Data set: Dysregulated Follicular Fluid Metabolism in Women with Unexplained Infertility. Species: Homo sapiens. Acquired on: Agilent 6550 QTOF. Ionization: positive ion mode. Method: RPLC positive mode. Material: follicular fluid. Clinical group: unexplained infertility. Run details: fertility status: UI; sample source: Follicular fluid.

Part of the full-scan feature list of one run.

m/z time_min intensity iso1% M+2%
325.1418 6.68 7.3e3 - -
631.3495 6.68 6.8e3 - -
441.7850 6.68 4.5e3 - -
288.2514 6.68 4.1e3 - -
301.1775 6.68 3.0e3 - -
251.1044 6.68 2.5e3 - -
538.3329 6.68 2.4e3 - -
592.3861 6.74 8.7e3 - -
251.0688 6.74 8.2e3 - -
223.0739 6.74 7.6e3 - -
653.3312 6.74 7.3e3 - -
275.1987 6.74 6.7e3 - -
167.0831 6.74 6.6e3 - -
179.0831 6.74 3.5e3 - -
283.2334 6.74 2.7e3 - -
177.0669 6.74 2.3e3 - -
225.1833 6.74 2.2e3 - -
370.1988 6.80 1.3e4 27 -
272.2567 6.80 1.2e4 23 -
293.2086 6.80 1.2e4 22 -
323.2189 6.80 7.9e3 - -
365.2275 6.80 7.6e3 - -
390.3168 6.80 7.4e3 24 -
266.2461 6.80 5.6e3 - -
347.1235 6.80 5.2e3 - -
203.1784 6.80 3.7e3 - -
645.4466 6.80 3.0e3 - -
375.2629 6.80 2.8e3 - -
321.2031 6.80 2.5e3 - -
562.3726 6.80 2.5e3 - -
249.1111 6.80 2.4e3 - -
175.0147 6.80 2.0e3 - -
322.2365 6.80 1.9e3 - -
374.2840 6.85 7.6e3 31 -
377.3026 6.85 7.6e3 - -
416.3484 6.85 6.9e3 - -
430.3231 6.85 5.6e3 - -
367.2427 6.85 5.3e3 - -
267.1931 6.85 3.1e3 - -
265.2138 6.85 3.1e3 - -
178.0767 6.85 2.6e3 - -
214.2516 6.85 2.5e3 - -
130.0754 6.85 2.4e3 - -
351.2119 6.90 1.3e4 23 -
692.4017 6.90 1.1e4 - -
341.2660 6.90 1.1e4 - -
117.0693 6.90 9.9e3 - -
233.1883 6.90 9.1e3 20 -
147.1159 6.90 8.4e3 - -
151.0957 6.90 7.7e3 - -
697.3568 6.90 7.4e3 - -
143.0843 6.90 7.2e3 - -
165.0688 6.90 6.1e3 - -
535.0312 6.90 5.8e3 - -
340.2384 6.90 4.5e3 - -
378.2373 6.90 3.9e3 - -
469.2896 6.90 3.4e3 - -
225.1614 6.90 3.0e3 - -
156.0915 6.90 2.4e3 - -
227.1414 6.90 2.3e3 - -
102.0459 6.90 2.2e3 - -
202.1765 6.90 2.1e3 - -
166.0762 6.90 2.1e3 - -
403.1368 6.90 1.9e3 - -
141.0687 6.96 1.4e4 - -
613.3365 6.96 1.4e4 - -
133.1003 6.96 1.0e4 - -
171.1157 6.96 8.8e3 20 -
129.0678 6.96 8.2e3 - -
280.2121 6.96 7.8e3 - -
157.1002 6.96 7.5e3 - -
177.1261 6.96 7.0e3 - -
185.1310 6.96 6.9e3 - -
155.0843 6.96 6.6e3 - -
199.1468 6.96 6.3e3 - -
245.1881 6.96 6.2e3 - -
169.0999 6.96 6.1e3 - -
142.0763 6.96 6.0e3 - -
636.4124 6.96 5.6e3 - -
335.2172 6.96 5.5e3 - -
152.0621 6.96 5.4e3 - -
255.1716 6.96 5.4e3 - -
175.1470 6.96 4.8e3 - -
183.1151 6.96 4.8e3 - -
197.1308 6.96 4.4e3 - -
229.1566 6.96 4.4e3 - -
211.1463 6.96 4.2e3 - -
448.3367 6.96 4.2e3 - -
518.3090 6.96 4.0e3 45 -
116.1065 6.96 3.8e3 - -
651.4335 6.96 3.2e3 - -
237.1113 6.96 3.0e3 - -
181.0992 6.96 2.7e3 - -
288.2877 6.96 2.6e3 - -
124.0832 6.96 2.4e3 - -
347.2746 6.96 2.3e3 - -
447.1962 6.96 2.2e3 - -
257.2217 6.96 2.1e3 - -
229.1936 6.96 1.9e3 - -
419.2362 6.96 1.7e3 - -
